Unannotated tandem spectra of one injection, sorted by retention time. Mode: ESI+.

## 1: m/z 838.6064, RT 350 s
184.0717 ... 1, 651.5343 ... 11
652.5363 ... 16, 653.5397 ... 100
780.5503 ... 10

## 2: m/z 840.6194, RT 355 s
184.0722 ... 11, 653.5390 ... 1
655.5493 ... 5, 780.0728 ... 1
782.5672 ... 100, 840.6133 ... 28

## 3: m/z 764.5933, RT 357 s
184.0721 ... 100, 337.2718 ... 6
526.3263 ... 3, 579.5312 ... 7
623.5009 ... 85, 706.5346 ... 13
762.1100 ... 4

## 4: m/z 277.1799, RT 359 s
84.0846 ... 5, 98.9757 ... 41
157.0179 ... 100, 158.9913 ... 15
159.1166 ... 22, 165.0916 ... 4
217.0379 ... 51, 221.1289 ... 17

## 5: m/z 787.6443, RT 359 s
184.0712 ... 26, 334.1725 ... 2
601.5263 ... 3, 602.4989 ... 4
602.5198 ... 21, 603.5295 ... 22
603.5626 ... 2, 604.4683 ... 1
604.5022 ... 1, 645.4786 ... 3
646.4636 ... 3, 646.4968 ... 3
689.4357 ... 3, 728.4413 ... 1
728.4837 ... 5, 729.5909 ... 100
731.5272 ... 3, 744.4543 ... 3
754.5300 ... 3, 755.5283 ... 1
769.5933 ... 1, 770.5716 ... 2

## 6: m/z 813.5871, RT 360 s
341.3050 ... 5, 342.3059 ... 5
627.5300 ... 11, 628.5353 ... 100

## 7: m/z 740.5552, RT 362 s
184.0734 ... 20, 502.3297 ... 1
599.5029 ... 41, 738.1990 ... 1
740.5525 ... 100

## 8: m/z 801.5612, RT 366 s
184.0689 ... 2, 219.1737 ... 27
279.2712 ... 1, 389.3156 ... 2
550.3240 ... 1, 556.5031 ... 1
560.2602 ... 2, 583.3535 ... 1
585.5263 ... 1, 616.5150 ... 1
629.5197 ... 1, 680.5124 ... 2
682.4886 ... 2, 682.5033 ... 1
739.5546 ... 2, 739.6125 ... 1
740.5536 ... 1, 740.5948 ... 2
741.5764 ... 18, 743.5714 ... 3
743.6253 ... 1, 745.4623 ... 1
771.5078 ... 3, 784.4847 ... 2
784.5292 ... 4, 786.5228 ... 1
787.5364 ... 2, 801.5588 ... 100

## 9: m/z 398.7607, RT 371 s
86.0966 ... 2, 118.9157 ... 2
124.9940 ... 1, 125.0003 ... 1
162.9438 ... 2, 163.0149 ... 3
166.0565 ... 2, 181.0493 ... 1
221.0807 ... 2, 263.1330 ... 1
295.1935 ... 10, 319.1936 ... 100
320.1885 ... 1, 398.7621 ... 19

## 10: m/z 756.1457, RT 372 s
184.0731 ... 100

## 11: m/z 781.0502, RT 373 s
146.9816 ... 13, 184.0728 ... 4
465.2270 ... 2, 466.2395 ... 2
479.3362 ... 2, 502.3176 ... 3
524.2997 ... 2, 575.5032 ... 18
576.5022 ... 13, 597.4859 ... 48
598.4886 ... 65, 721.4779 ... 56
722.4803 ... 100, 758.5436 ... 3
778.0662 ... 4, 779.0416 ... 4
779.0782 ... 3, 781.0530 ... 3

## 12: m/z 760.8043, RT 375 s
86.0972 ... 2, 124.9999 ... 5
184.0731 ... 100, 185.0761 ... 47
186.0775 ... 21, 758.1493 ... 10

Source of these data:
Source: Homo sapiens
Material: plasma
Study: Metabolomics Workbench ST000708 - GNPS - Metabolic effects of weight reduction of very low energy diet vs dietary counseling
